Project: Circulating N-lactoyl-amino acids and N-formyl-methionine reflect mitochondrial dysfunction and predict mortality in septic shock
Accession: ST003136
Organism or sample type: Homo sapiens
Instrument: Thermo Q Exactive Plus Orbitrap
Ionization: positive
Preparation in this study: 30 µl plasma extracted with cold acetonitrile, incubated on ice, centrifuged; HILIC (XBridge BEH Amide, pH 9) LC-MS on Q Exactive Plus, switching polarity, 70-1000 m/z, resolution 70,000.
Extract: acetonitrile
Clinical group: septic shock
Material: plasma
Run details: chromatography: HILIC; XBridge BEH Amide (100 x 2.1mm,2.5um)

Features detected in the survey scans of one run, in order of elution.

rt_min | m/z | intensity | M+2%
6.53 | 502.786 | 3.3e5 | -
6.53 | 404.819 | 3.2e5 | -
6.53 | 144.934 | 3.0e5 | -
6.53 | 205.082 | 2.9e5 | -
6.53 | 189.087 | 2.9e5 | -
6.53 | 435.017 | 2.6e5 | -
6.53 | 413.035 | 2.5e5 | -
6.53 | 264.884 | 2.4e5 | -
6.53 | 274.092 | 2.1e5 | -
6.53 | 171.076 | 2.1e5 | -
6.53 | 278.862 | 2.0e5 | -
6.53 | 217.082 | 1.9e5 | -
6.53 | 377.881 | 1.8e5 | -
6.53 | 158.913 | 1.8e5 | -
6.53 | 292.102 | 1.8e5 | -
6.53 | 114.055 | 1.7e5 | -
6.53 | 238.092 | 1.7e5 | -
6.53 | 286.104 | 1.6e5 | -
6.53 | 106.050 | 1.6e5 | -
6.53 | 88.039 | 1.5e5 | -
6.53 | 456.998 | 1.5e5 | -
6.53 | 213.087 | 1.4e5 | -
6.53 | 258.110 | 1.2e5 | -
6.53 | 285.120 | 1.2e5 | -
6.53 | 384.832 | 1.2e5 | -
6.53 | 250.038 | 1.2e5 | -
6.53 | 656.201 | 1.2e5 | -
6.53 | 398.811 | 1.1e5 | -
6.53 | 149.056 | 1.1e5 | -
6.53 | 135.096 | 9.7e4 | -
6.53 | 123.055 | 9.6e4 | -
6.53 | 764.667 | 8.4e4 | -
6.53 | 87.055 | 7.4e4 | -
6.53 | 144.943 | 7.4e4 | -
6.53 | 439.984 | 7.0e4 | -
6.53 | 204.123 | 6.9e4 | -
6.53 | 143.938 | 6.7e4 | -
6.53 | 146.027 | 6.3e4 | -
6.55 | 157.061 | 4.4e5 | -
6.55 | 144.982 | 2.9e5 | -
6.55 | 241.070 | 1.7e5 | -
6.55 | 622.736 | 1.7e5 | -
6.55 | 205.118 | 1.4e5 | -
6.55 | 256.300 | 1.2e5 | -
6.55 | 454.156 | 1.1e5 | -
6.55 | 152.071 | 9.7e4 | -
6.55 | 192.050 | 7.7e4 | -
6.55 | 89.035 | 6.1e4 | -
6.57 | 143.118 | 1.4e6 | -
6.57 | 231.098 | 2.1e5 | -
6.57 | 70.065 | 1.6e5 | -
6.57 | 90.055 | 1.4e5 | -
6.57 | 426.801 | 1.3e5 | -
6.57 | 310.113 | 1.0e5 | -
6.57 | 407.214 | 9.1e4 | -
6.57 | 148.074 | 7.7e4 | -
6.57 | 230.116 | 7.3e4 | -
6.57 | 122.071 | 6.3e4 | -
6.57 | 100.039 | 5.9e4 | -
6.59 | 204.913 | 4.1e5 | -
6.59 | 75.055 | 3.8e5 | -
6.59 | 306.852 | 3.8e5 | -
6.59 | 246.924 | 3.2e5 | -
6.59 | 180.088 | 2.8e5 | -
6.59 | 125.071 | 1.8e5 | -
6.59 | 100.112 | 1.7e5 | -
6.59 | 346.844 | 1.3e5 | -
6.59 | 448.783 | 1.1e5 | -
6.59 | 374.129 | 1.1e5 | -
6.59 | 91.054 | 1.0e5 | -
6.59 | 388.855 | 9.7e4 | -
6.59 | 247.129 | 5.9e4 | -
6.62 | 122.081 | 8.8e5 | -
6.62 | 144.928 | 2.3e5 | -
6.62 | 147.113 | 2.0e5 | -
6.62 | 270.885 | 1.9e5 | -
6.62 | 286.916 | 1.6e5 | -
6.64 | 124.087 | 4.0e5 | -
6.64 | 241.130 | 3.8e5 | -
6.64 | 365.174 | 1.5e5 | -
6.64 | 172.097 | 6.0e4 | -
6.66 | 351.159 | 1.1e6 | -
6.66 | 132.102 | 1.7e5 | -
6.66 | 134.045 | 1.6e5 | -
6.66 | 97.040 | 1.1e5 | -
6.68 | 129.066 | 1.4e6 | -
6.68 | 131.082 | 1.4e6 | -
6.68 | 159.076 | 1.3e6 | -
6.68 | 349.017 | 8.5e5 | -
6.68 | 88.039 | 6.5e5 | -
6.68 | 143.082 | 6.1e5 | -
6.68 | 78.768 | 4.1e5 | -
6.68 | 124.037 | 2.8e5 | -
6.68 | 74.060 | 2.8e5 | -
6.68 | 158.092 | 2.0e5 | -
6.69 | 351.150 | 1.4e6 | -
6.69 | 346.009 | 1.3e6 | -
6.69 | 915.226 | 9.4e5 | -
6.69 | 86.060 | 7.3e5 | -
6.69 | 627.128 | 5.5e5 | -
6.69 | 429.011 | 5.2e5 | -
6.69 | 205.082 | 3.4e5 | -
6.69 | 676.046 | 3.3e5 | -
6.69 | 176.055 | 3.0e5 | -
6.69 | 83.060 | 2.8e5 | -
6.69 | 73.524 | 2.2e5 | -
6.69 | 101.047 | 2.1e5 | -
6.69 | 217.082 | 1.9e5 | -
6.69 | 75.946 | 1.9e5 | -
6.69 | 203.103 | 1.8e5 | -
6.69 | 85.076 | 1.3e5 | -
6.71 | 73.452 | 1.4e6 | -
6.71 | 114.055 | 1.4e6 | -
6.71 | 991.120 | 1.4e6 | -
6.71 | 665.075 | 1.4e6 | -
6.71 | 287.055 | 1.2e6 | -
6.71 | 166.026 | 1.1e6 | -
6.71 | 498.060 | 1.1e6 | -
6.71 | 349.055 | 1.1e6 | -
6.71 | 371.075 | 1.0e6 | -
6.71 | 73.273 | 9.6e5 | -
6.71 | 661.583 | 8.9e5 | -
6.71 | 507.055 | 8.6e5 | -
6.71 | 331.547 | 7.7e5 | -
6.71 | 175.031 | 7.0e5 | -
6.71 | 683.064 | 6.4e5 | -
6.71 | 339.035 | 6.0e5 | -
6.71 | 826.101 | 5.9e5 | -
6.71 | 390.082 | 5.7e5 | -
6.71 | 294.115 | 5.6e5 | -
6.71 | 328.081 | 5.4e5 | -
6.71 | 146.045 | 4.5e5 | -
6.71 | 82.759 | 4.3e5 | -
6.71 | 376.064 | 3.8e5 | -
6.71 | 307.114 | 3.2e5 | -
6.71 | 73.399 | 2.4e5 | -
6.71 | 99.092 | 1.3e5 | -
6.73 | 672.073 | 2.6e5 | -
6.75 | 369.001 | 2.4e5 | -
6.75 | 314.891 | 2.3e5 | -
6.75 | 181.028 | 2.2e5 | -
6.75 | 975.155 | 2.0e5 | -
6.77 | 315.095 | 1.4e6 | -
6.77 | 203.139 | 8.5e5 | -
6.77 | 315.105 | 5.7e5 | -
6.77 | 393.057 | 4.7e5 | -
6.77 | 192.032 | 3.6e5 | -
6.77 | 80.050 | 3.5e5 | -
6.77 | 372.100 | 2.0e5 | -
6.77 | 705.046 | 1.6e5 | -
6.77 | 132.085 | 9.6e4 | -
6.77 | 145.061 | 9.4e4 | -
6.79 | 276.119 | 1.7e5 | -
6.79 | 407.214 | 1.2e5 | -
6.81 | 667.100 | 2.4e5 | -
6.81 | 99.055 | 2.2e5 | -
6.81 | 731.731 | 2.1e5 | -
6.81 | 127.050 | 1.4e5 | -
6.81 | 315.115 | 1.4e5 | -
6.81 | 629.153 | 1.3e5 | -
6.81 | 160.133 | 1.2e5 | -
6.81 | 309.093 | 1.0e5 | -
6.81 | 376.012 | 8.6e4 | -
6.81 | 227.064 | 7.1e4 | -
6.81 | 192.050 | 7.0e4 | -
6.81 | 268.102 | 6.5e4 | -
6.83 | 337.062 | 9.1e5 | -
6.83 | 362.151 | 1.8e5 | -
6.83 | 689.082 | 1.4e5 | -
6.83 | 229.155 | 1.1e5 | -
6.83 | 277.104 | 1.1e5 | -
6.83 | 276.196 | 9.5e4 | -
6.83 | 478.992 | 9.0e4 | -
6.83 | 711.063 | 8.1e4 | -
6.83 | 408.180 | 6.6e4 | -
6.83 | 163.116 | 6.4e4 | -
6.83 | 336.140 | 6.3e4 | -
6.83 | 651.134 | 6.3e4 | -
6.83 | 279.159 | 6.2e4 | -
6.83 | 145.097 | 6.2e4 | -
6.85 | 124.087 | 3.4e5 | -
6.85 | 403.084 | 2.4e5 | -
6.85 | 451.204 | 1.9e5 | -
6.85 | 215.016 | 1.1e5 | -
6.85 | 266.160 | 9.4e4 | -
6.85 | 315.022 | 9.3e4 | -
6.85 | 309.129 | 8.8e4 | -
6.85 | 409.104 | 7.9e4 | -
6.85 | 104.107 | 6.7e4 | -
6.87 | 282.058 | 1.1e6 | 11
6.87 | 375.009 | 6.2e5 | -
6.87 | 323.181 | 4.8e5 | -
6.87 | 191.103 | 4.3e5 | -
6.87 | 157.061 | 3.7e5 | -
6.87 | 346.020 | 3.3e5 | -
6.87 | 473.149 | 3.3e5 | -
6.87 | 351.013 | 2.9e5 | -
6.87 | 351.188 | 2.3e5 | -
6.87 | 257.074 | 2.3e5 | -
6.87 | 329.201 | 1.7e5 | -
6.87 | 198.037 | 1.5e5 | -
6.87 | 211.069 | 1.2e5 | -
6.87 | 367.207 | 1.0e5 | -
6.87 | 425.065 | 7.6e4 | -
6.87 | 344.014 | 7.1e4 | -
6.87 | 188.176 | 7.1e4 | -
6.87 | 263.056 | 6.6e4 | -
6.89 | 177.087 | 6.8e5 | -
6.89 | 351.213 | 5.5e5 | -
6.89 | 114.092 | 5.4e5 | -
6.89 | 347.018 | 3.7e5 | -
6.89 | 176.103 | 3.7e5 | -
6.89 | 74.097 | 3.0e5 | -
6.89 | 357.233 | 2.0e5 | -
6.89 | 171.076 | 1.7e5 | -
6.89 | 381.026 | 1.5e5 | -
6.89 | 318.129 | 1.0e5 | -
6.89 | 338.065 | 9.3e4 | -
6.89 | 457.010 | 8.8e4 | -
6.89 | 152.071 | 8.6e4 | -
6.89 | 390.982 | 8.1e4 | -
6.89 | 289.072 | 6.3e4 | -
6.89 | 135.096 | 6.2e4 | -
6.89 | 330.098 | 6.2e4 | -
6.89 | 387.151 | 6.0e4 | -
6.89 | 368.002 | 6.0e4 | -
6.89 | 484.117 | 5.8e4 | -
6.91 | 359.043 | 3.2e5 | -
6.91 | 342.189 | 3.1e5 | -
6.91 | 450.158 | 3.1e5 | -
6.91 | 396.990 | 2.1e5 | -
6.91 | 277.140 | 9.6e4 | -
6.91 | 81.045 | 8.4e4 | -
6.93 | 301.170 | 1.5e6 | 3
6.93 | 129.102 | 8.9e5 | -
6.93 | 114.066 | 5.5e5 | -
6.93 | 232.141 | 2.9e5 | -
6.93 | 511.163 | 2.6e5 | -
6.93 | 522.203 | 1.9e5 | -
6.93 | 367.991 | 1.5e5 | -
6.93 | 365.105 | 1.4e5 | -
6.93 | 320.035 | 1.4e5 | -
6.93 | 300.167 | 9.6e4 | -
6.93 | 278.162 | 9.1e4 | -
6.93 | 203.053 | 7.8e4 | -
6.93 | 336.009 | 7.7e4 | -
6.93 | 217.130 | 7.6e4 | -
6.93 | 249.072 | 7.1e4 | -
6.93 | 386.124 | 6.1e4 | -
6.93 | 260.074 | 6.0e4 | -
6.93 | 85.028 | 5.8e4 | -
6.95 | 331.148 | 1.4e6 | -
6.95 | 347.122 | 4.7e5 | -
6.95 | 527.158 | 2.8e5 | -
6.95 | 317.132 | 2.0e5 | -
6.95 | 353.141 | 1.6e5 | -
6.95 | 543.132 | 1.1e5 | -
6.95 | 350.229 | 8.6e4 | -
6.95 | 211.105 | 7.3e4 | -
6.95 | 333.106 | 6.7e4 | -
6.99 | 128.954 | 1.3e6 | -
6.99 | 332.193 | 3.1e5 | -
6.99 | 466.171 | 2.4e5 | -
6.99 | 239.139 | 2.0e5 | -
6.99 | 164.921 | 1.5e5 | -
6.99 | 234.918 | 1.2e5 | -
7.01 | 110.071 | 1.3e6 | -
7.01 | 169.058 | 5.5e5 | -
7.01 | 247.140 | 5.4e5 | -
7.01 | 178.059 | 2.7e5 | -
7.01 | 185.032 | 1.9e5 | -
7.01 | 359.124 | 1.9e5 | -
7.01 | 168.946 | 1.4e5 | -
7.01 | 198.085 | 1.3e5 | -
7.01 | 430.162 | 9.7e4 | -
7.01 | 436.143 | 8.8e4 | -
7.01 | 255.047 | 6.2e4 | -
7.01 | 214.059 | 6.1e4 | -
7.01 | 284.172 | 6.0e4 | -
7.03 | 291.155 | 8.5e5 | -
7.03 | 147.113 | 2.9e5 | -
7.03 | 297.175 | 2.8e5 | -
7.03 | 84.081 | 1.9e5 | -
7.03 | 314.182 | 1.7e5 | -
7.03 | 219.134 | 1.6e5 | -
7.03 | 255.134 | 1.1e5 | -
7.03 | 157.074 | 9.2e4 | -
7.03 | 189.124 | 7.3e4 | -
7.03 | 273.145 | 6.8e4 | -
7.06 | 324.165 | 2.6e5 | -
7.06 | 375.099 | 7.8e4 | -
7.06 | 151.048 | 6.6e4 | -
7.08 | 278.987 | 9.1e5 | 12
7.08 | 284.995 | 4.4e5 | 9
7.08 | 306.977 | 2.0e5 | -
7.08 | 304.162 | 1.0e5 | -
7.08 | 155.043 | 8.9e4 | -
7.08 | 281.049 | 7.9e4 | -
7.08 | 346.970 | 6.0e4 | -
7.10 | 128.954 | 1.2e6 | -
7.12 | 196.010 | 6.5e5 | -
7.12 | 193.010 | 2.7e5 | -
7.12 | 177.999 | 8.2e4 | -
7.12 | 76.039 | 7.9e4 | -
7.14 | 226.116 | 3.5e5 | -
7.14 | 90.055 | 2.2e5 | -
7.16 | 225.123 | 3.3e5 | -
7.16 | 144.102 | 1.7e5 | -
7.16 | 242.090 | 1.6e5 | -
7.16 | 106.050 | 1.5e5 | -
7.16 | 182.081 | 1.4e5 | -
7.18 | 724.723 | 1.1e6 | -
7.18 | 204.134 | 7.9e5 | -
7.18 | 120.066 | 5.8e5 | -
7.18 | 133.061 | 2.7e5 | -
7.18 | 223.075 | 1.4e5 | -
7.18 | 120.011 | 1.3e5 | -
7.18 | 239.001 | 1.1e5 | -
7.18 | 735.714 | 8.9e4 | -
7.18 | 245.057 | 6.4e4 | -
7.18 | 150.058 | 6.2e4 | -
7.20 | 132.102 | 2.0e5 | -
7.20 | 303.155 | 1.0e5 | -
7.20 | 198.006 | 6.6e4 | -
7.23 | 302.135 | 5.7e5 | -
7.23 | 205.118 | 1.6e5 | -
7.25 | 109.060 | 2.6e5 | -
7.25 | 298.138 | 1.6e5 | -
7.25 | 370.074 | 1.3e5 | -
7.25 | 166.086 | 1.3e5 | -
7.25 | 251.160 | 1.0e5 | -
7.27 | 128.954 | 1.3e6 | -
7.27 | 93.065 | 3.4e5 | -
7.27 | 78.046 | 6.8e4 | -
7.29 | 318.202 | 9.3e4 | -
7.31 | 184.074 | 7.9e5 | -
7.33 | 427.095 | 8.8e4 | -
7.33 | 232.141 | 6.8e4 | -
7.33 | 206.055 | 5.9e4 | -
7.35 | 304.162 | 9.5e5 | -
7.35 | 104.071 | 3.8e5 | -
7.38 | 290.146 | 1.7e5 | -
7.38 | 288.167 | 1.5e5 | -
7.38 | 146.027 | 7.8e4 | -
7.38 | 259.140 | 6.7e4 | -
7.40 | 279.155 | 2.5e5 | -
7.42 | 272.172 | 7.6e4 | -
7.44 | 276.156 | 4.8e5 | -
7.44 | 262.140 | 1.2e5 | -
7.44 | 184.108 | 8.1e4 | -
7.53 | 172.108 | 1.7e5 | -
7.53 | 689.211 | 9.8e4 | -
7.53 | 684.256 | 6.1e4 | -
7.55 | 128.954 | 1.5e6 | -
7.55 | 204.148 | 5.5e5 | -
7.55 | 317.056 | 3.0e5 | -
7.55 | 158.129 | 2.0e5 | -
7.55 | 188.116 | 1.8e5 | -
7.55 | 375.224 | 1.5e5 | -
7.55 | 244.166 | 1.1e5 | -
7.55 | 70.065 | 9.4e4 | -
7.55 | 71.060 | 8.0e4 | -
7.55 | 226.905 | 7.4e4 | -
7.61 | 142.939 | 1.1e5 | -
7.63 | 164.930 | 6.0e5 | -
7.63 | 75.055 | 5.2e5 | -
7.63 | 88.076 | 5.1e5 | -
7.63 | 399.145 | 4.2e5 | -
7.63 | 144.928 | 3.9e5 | -
7.63 | 100.112 | 2.0e5 | -
7.63 | 186.912 | 1.7e5 | -
7.66 | 236.998 | 9.6e4 | -
7.66 | 242.642 | 8.4e4 | -
7.66 | 242.907 | 7.1e4 | -
7.66 | 284.889 | 6.4e4 | -
7.74 | 233.150 | 7.0e4 | -
7.76 | 117.102 | 4.1e5 | -
7.79 | 279.686 | 7.4e4 | -
7.81 | 228.146 | 6.1e4 | -
7.83 | 174.124 | 3.2e5 | -
7.90 | 221.150 | 2.8e5 | -
7.92 | 122.081 | 1.3e6 | -
7.92 | 180.904 | 1.6e5 | -
7.92 | 289.151 | 1.3e5 | -
7.92 | 293.171 | 1.1e5 | -
7.92 | 389.973 | 8.3e4 | -
7.92 | 204.134 | 6.9e4 | -
7.94 | 142.948 | 7.9e5 | -
7.94 | 220.926 | 1.7e5 | -
7.94 | 262.907 | 1.5e5 | -
7.96 | 144.113 | 1.6e5 | -
7.96 | 190.132 | 1.3e5 | -
7.98 | 158.092 | 4.3e5 | -
7.98 | 70.065 | 3.0e5 | -
7.98 | 117.074 | 1.7e5 | -
7.98 | 112.087 | 9.9e4 | -
7.98 | 211.117 | 5.9e4 | -
8.02 | 241.065 | 9.4e4 | -
8.04 | 219.083 | 7.3e5 | -
8.04 | 148.108 | 1.2e5 | -
